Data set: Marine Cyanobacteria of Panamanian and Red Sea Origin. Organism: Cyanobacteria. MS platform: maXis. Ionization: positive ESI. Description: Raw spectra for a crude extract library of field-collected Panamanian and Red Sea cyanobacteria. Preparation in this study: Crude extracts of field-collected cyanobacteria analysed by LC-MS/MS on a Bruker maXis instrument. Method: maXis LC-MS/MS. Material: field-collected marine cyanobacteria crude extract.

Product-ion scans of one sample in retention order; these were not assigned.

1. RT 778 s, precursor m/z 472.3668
116.052	37
117.057	3
118.050	3
172.117	16
173.111	4
174.107	4
191.104	4
204.094	5
230.101	6
469.330	3
470.325	4
470.460	5
472.363	100

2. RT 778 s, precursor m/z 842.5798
122.095	4
146.120	6
215.106	5
272.159	5
282.146	5
283.142	5
291.153	5
300.159	10
318.169	8
328.153	9
330.238	4
346.167	20
347.168	8
364.179	8
406.272	4
421.253	4
503.240	5
527.318	4
558.328	5
559.300	4
565.248	8
566.240	4
566.297	5
567.294	22
568.293	6
670.435	7
722.513	4
731.440	4
782.556	20
783.549	7
827.523	4
839.602	9
840.562	6
840.617	10
840.693	4
842.575	100

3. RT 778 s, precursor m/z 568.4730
110.103	9
220.130	15
241.142	10
282.280	14
303.218	6
310.324	6
347.254	9
425.327	11
455.232	5
522.850	8
547.475	5
548.483	9
548.548	8
566.578	5
568.471	100

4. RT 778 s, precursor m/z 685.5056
147.070	8
149.043	8
207.029	6
221.084	7
225.046	6
249.188	5
274.080	5
285.008	7
287.011	5
295.106	5
299.069	5
305.205	5
341.018	7
343.000	4
343.023	9
355.065	7
356.073	6
359.028	14
360.035	5
372.229	5
374.218	5
390.240	6
392.235	4
400.980	4
406.264	5
429.090	16
431.289	4
618.474	4
682.414	10
682.504	5
682.552	8
683.301	6
683.498	11
683.552	7
685.499	100

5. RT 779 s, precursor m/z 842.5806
254.153	5
255.153	5
272.161	4
273.155	3
282.146	11
291.125	3
300.160	14
301.161	4
318.171	23
319.172	6
328.152	6
329.158	3
346.165	29
347.168	10
364.174	12
503.243	6
558.311	6
565.243	7
566.260	6
566.294	7
567.295	12
568.289	4
587.360	6
610.411	5
670.425	9
671.432	4
672.439	3
722.534	5
730.447	8
731.450	7
782.551	20
783.560	8
784.550	3
839.518	4
840.629	3
842.575	100

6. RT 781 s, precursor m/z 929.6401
146.123	8
258.060	9
298.184	7
305.103	13
321.174	7
323.113	25
324.127	9
326.177	19
344.188	12
349.177	14
362.160	8
367.191	8
372.178	21
390.186	19
391.192	13
409.217	9
452.270	10
563.373	15
592.440	7
756.462	9
757.474	11
759.525	8
800.540	10
819.513	9
847.634	12
868.596	8
869.624	34
870.624	17
871.624	12
925.682	11
926.540	8
926.666	36
927.214	7
927.292	7
927.648	24
929.628	100

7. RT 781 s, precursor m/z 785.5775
130.157	5
146.116	11
159.118	4
195.064	5
239.156	3
357.246	6
360.237	3
370.229	5
388.085	4
404.092	4
409.232	3
419.277	5
431.101	5
448.096	3
502.201	9
553.363	3
553.405	4
626.563	5
754.697	4
774.875	3
781.527	3
782.698	6
783.512	7
783.643	3
783.802	3
785.576	100

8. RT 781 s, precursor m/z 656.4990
105.070	9
150.097	7
151.073	10
161.059	19
179.070	30
180.073	13
189.057	17
197.081	23
207.064	12
225.077	100
226.078	15
238.110	7
332.186	7
355.212	10
377.192	20
384.360	6
404.220	8
419.204	9
432.238	15
433.237	7
435.250	10
437.212	14
467.336	36
468.341	15
489.318	36
544.357	15
545.365	10
546.381	31
547.381	7
549.341	56
579.454	9
601.447	21
653.522	9
654.520	10
654.652	27
654.837	7

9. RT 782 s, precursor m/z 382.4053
97.063	25
98.065	6
109.065	33
109.100	14
119.086	8
121.062	5
121.100	7
123.078	8
130.157	4
133.102	5
145.100	8
151.145	5
159.118	5
163.145	5
165.167	6
171.117	7
177.162	5
187.148	6
205.159	4
207.208	4
213.164	7
219.207	6
228.234	5
228.883	6
247.189	6
256.283	7
270.278	7
275.250	5
298.718	6
315.307	4
326.342	19
344.351	6
367.332	18
382.403	100

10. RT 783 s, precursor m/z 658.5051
133.064	4
161.059	15
162.063	2
179.071	19
180.074	3
189.054	12
197.082	6
207.065	34
208.070	4
225.076	100
226.080	8
243.086	8
305.170	2
337.200	2
355.212	4
377.194	23
378.198	4
432.237	3
434.247	3
435.257	3
437.214	7
467.337	7
468.339	3
489.318	36
490.324	8
544.364	2
546.375	10
547.379	2
549.340	24
550.343	4
579.458	2
601.443	38
602.448	10
655.519	3
656.487	11
658.501	42

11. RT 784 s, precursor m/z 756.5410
146.115	4
150.089	3
151.105	2
200.144	3
207.065	4
228.140	3
246.145	3
256.132	4
274.146	6
275.145	4
284.126	3
292.155	7
302.141	9
313.274	2
317.174	2
320.150	25
321.151	12
390.238	3
472.271	6
473.280	3
536.334	2
584.390	12
585.395	6
644.412	9
644.497	2
645.417	6
696.512	12
697.516	3
698.524	2
711.378	4
712.385	9
713.380	3
753.584	4
753.636	4
754.640	4
756.538	100

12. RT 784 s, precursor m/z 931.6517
102.084	7
243.108	7
249.148	6
259.093	7
260.092	8
294.167	7
305.106	9
306.106	5
306.180	5
323.117	16
325.120	7
331.161	14
362.150	8
372.174	9
373.183	6
405.253	6
565.243	6
567.257	6
593.287	6
607.258	17
662.455	5
676.509	5
756.567	8
757.494	7
817.488	6
817.559	7
869.638	7
871.621	17
872.624	7
893.435	7
927.661	12
928.505	7
928.619	17
928.683	37
929.652	39
931.649	100

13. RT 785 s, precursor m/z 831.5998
146.981	3
172.113	3
180.078	4
221.081	4
231.115	4
265.074	4
267.083	9
268.093	3
285.096	5
292.301	4
334.231	3
340.230	5
393.719	3
419.278	6
459.403	4
463.304	5
477.320	4
482.228	3
533.273	5
559.320	3
562.411	3
601.378	3
607.351	6
608.341	3
661.465	8
662.451	3
709.609	4
719.466	19
719.572	3
720.468	7
773.525	3
774.590	3
787.548	3
828.560	7
829.593	10
831.593	100

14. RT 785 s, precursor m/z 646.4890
97.009	11
116.053	6
145.103	15
146.118	27
161.130	4
166.072	6
172.116	11
179.089	5
225.081	5
342.192	4
350.158	7
358.215	6
359.223	4
372.231	11
373.238	7
374.232	4
388.232	4
390.247	100
391.249	39
392.241	6
393.224	4
441.228	4
542.987	5
577.492	5
608.549	6
616.383	12
617.383	9
643.424	9
643.457	9
644.393	5
644.482	6
644.609	6
644.983	5
646.495	11

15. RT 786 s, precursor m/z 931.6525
277.109	10
304.167	8
305.106	15
316.161	10
323.114	36
324.115	7
344.183	10
362.158	6
367.188	6
392.246	8
403.276	7
452.251	7
461.307	6
512.772	9
521.251	11
563.351	6
563.381	13
565.233	9
593.286	8
607.267	6
609.304	8
653.314	7
756.538	8
816.545	6
869.628	18
870.627	16
871.618	13
872.626	9
873.613	8
885.569	8
927.672	7
928.619	29
928.681	48
929.674	46
930.030	8
931.645	100

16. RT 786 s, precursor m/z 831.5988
185.126	3
193.082	3
231.101	4
249.066	3
259.100	2
267.083	4
268.094	2
277.104	3
282.250	3
285.101	5
302.144	2
317.167	2
332.142	5
401.259	4
419.275	8
463.307	3
481.234	9
525.254	4
568.352	4
591.326	3
607.343	3
608.360	3
613.346	4
645.398	2
661.465	3
719.465	18
720.473	5
722.477	4
775.515	4
811.498	3
827.617	4
828.545	3
828.598	4
829.518	3
829.619	6
831.593	100

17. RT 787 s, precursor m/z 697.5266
157.101	2
374.288	3
388.231	3
390.236	2
441.293	3
457.294	2
471.231	2
474.179	2
593.548	2
651.404	3
682.505	2
693.471	2
694.432	3
694.513	2
694.565	3
695.455	2
695.562	2
697.521	100

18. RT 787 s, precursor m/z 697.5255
122.090	1
228.211	1
256.231	1
298.043	1
327.256	1
370.214	1
471.335	1
474.174	2
497.344	2
581.351	1
610.584	1
629.548	1
693.478	2
693.569	1
694.420	1
694.511	2
694.587	2
694.710	1
695.488	1
695.553	1
695.691	1
695.981	1
697.522	100

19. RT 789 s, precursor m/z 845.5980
131.080	6
260.234	4
300.153	6
301.163	5
305.146	4
321.083	4
323.162	8
328.149	5
346.165	12
346.216	4
347.173	4
364.178	5
408.219	5
418.298	4
491.217	4
495.278	5
503.249	30
504.246	14
505.240	4
521.248	11
522.253	12
565.247	36
566.285	19
567.295	67
568.299	35
569.304	8
670.428	5
731.485	4
761.594	5
782.547	7
783.587	7
784.582	5
785.566	4
842.577	27
843.601	53
845.596	100

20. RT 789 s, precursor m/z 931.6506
241.090	6
259.095	12
277.109	15
278.109	6
287.096	14
305.102	25
306.107	7
323.112	24
324.110	9
344.196	7
362.159	7
372.180	6
390.177	8
390.217	6
411.210	6
503.237	6
565.245	8
566.282	8
568.236	6
587.353	7
593.284	9
594.280	13
607.260	6
653.291	15
681.424	7
700.476	6
819.515	7
820.513	6
869.633	11
871.620	12
872.626	8
873.644	6
928.498	6
928.682	55
929.680	30
931.649	100

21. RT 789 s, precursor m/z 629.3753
133.097	5
164.024	5
225.075	6
236.035	5
277.177	6
303.020	6
323.291	5
341.364	6
350.702	8
372.236	13
374.247	6
405.273	5
502.824	6
570.485	5
625.646	10
626.316	7
626.354	7
626.435	8
626.628	4
627.363	6
627.452	11
627.486	15
627.536	5
629.374	100

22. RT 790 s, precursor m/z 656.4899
118.122	10
119.083	12
135.116	10
161.055	16
162.111	10
179.071	14
207.065	15
225.077	47
354.197	11
355.214	12
360.966	10
374.218	15
414.224	14
431.275	10
432.235	11
434.250	16
437.213	20
467.345	11
489.321	25
537.437	14
544.361	16
545.373	10
546.375	20
547.374	12
548.711	10
549.335	18
593.343	17
601.440	15
624.589	10
653.352	11
653.488	31
654.446	16
654.494	23
654.601	10
654.646	18
656.487	100

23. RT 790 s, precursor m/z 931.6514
259.099	6
277.104	16
287.089	6
305.104	24
323.113	51
324.115	20
362.161	9
372.177	10
391.192	7
408.165	5
503.241	10
521.249	6
565.248	8
566.284	5
587.373	5
593.275	6
607.262	5
653.296	5
654.300	6
655.296	7
699.470	5
759.494	8
760.514	12
812.595	5
816.570	4
820.521	4
869.644	8
870.629	6
871.619	14
872.633	13
885.562	7
886.554	5
927.672	4
928.682	34
929.680	34
931.646	100

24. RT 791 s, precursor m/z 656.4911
119.086	7
151.081	5
166.065	7
179.072	10
207.064	9
225.078	17
225.108	7
252.129	7
264.125	7
265.064	5
282.134	6
302.097	5
318.117	6
322.131	6
360.125	5
360.238	6
376.246	10
377.192	11
432.242	8
433.244	7
434.253	6
467.333	15
489.319	7
537.439	8
544.362	17
546.378	23
549.343	13
567.736	7
601.445	8
626.518	8
652.464	5
653.497	100
654.338	7
654.500	74
654.651	8
656.486	72

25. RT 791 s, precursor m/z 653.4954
95.048	3
118.916	2
121.093	2
225.075	2
227.205	2
243.080	2
249.971	2
255.230	2
268.293	3
282.128	2
311.302	2
330.273	2
344.325	3
355.212	2
372.229	2
376.084	2
392.261	2
401.269	2
403.230	2
425.280	2
467.356	3
468.341	3
483.151	2
520.579	2
537.439	2
544.358	4
545.365	2
546.371	3
587.351	3
650.630	2
651.463	6
651.541	3
653.495	100

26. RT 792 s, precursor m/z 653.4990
122.092	1
156.139	1
163.115	1
164.010	1
225.082	2
277.127	1
355.365	1
372.229	1
374.212	1
401.256	1
413.325	1
414.285	1
425.296	1
453.323	1
467.324	2
537.458	1
538.433	1
605.490	1
649.154	1
650.465	1
651.476	2
651.533	1
651.595	1
653.495	100

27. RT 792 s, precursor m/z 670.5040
105.065	5
147.081	5
156.137	16
238.051	6
301.026	7
302.027	6
303.023	6
311.016	4
316.120	4
334.130	9
337.239	5
361.183	3
372.236	14
388.235	5
390.242	18
391.248	9
410.301	4
446.249	16
447.244	6
482.461	6
558.374	35
559.381	8
562.398	5
563.389	4
574.766	5
626.336	14
627.339	8
628.328	18
629.325	10
629.371	5
629.411	8
638.582	5
668.542	9
668.620	4
668.658	4
670.499	100

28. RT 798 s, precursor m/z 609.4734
254.066	1
268.222	1
355.065	1
410.298	1
454.269	1
606.365	1
606.425	1
606.491	1
607.442	1
607.543	1
609.470	100

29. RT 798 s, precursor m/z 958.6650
146.117	9
160.044	7
285.113	5
303.124	10
331.129	6
349.128	13
350.128	11
367.136	5
389.265	7
405.193	9
445.237	7
479.263	5
786.368	7
789.486	8
790.486	5
848.569	6
849.569	5
897.613	5
898.628	16
899.626	11
900.584	8
901.595	7
902.613	6
954.617	5
954.691	7
955.616	10
956.649	25
958.659	100

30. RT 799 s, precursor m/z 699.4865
156.071	3
193.089	3
263.197	3
341.232	3
358.213	2
372.230	5
435.282	3
440.285	2
483.256	4
527.404	6
528.406	2
529.240	2
529.410	2
613.390	2
613.446	31
613.549	4
614.448	19
615.451	2
636.519	3
678.542	2
696.568	3
697.448	3
699.485	100
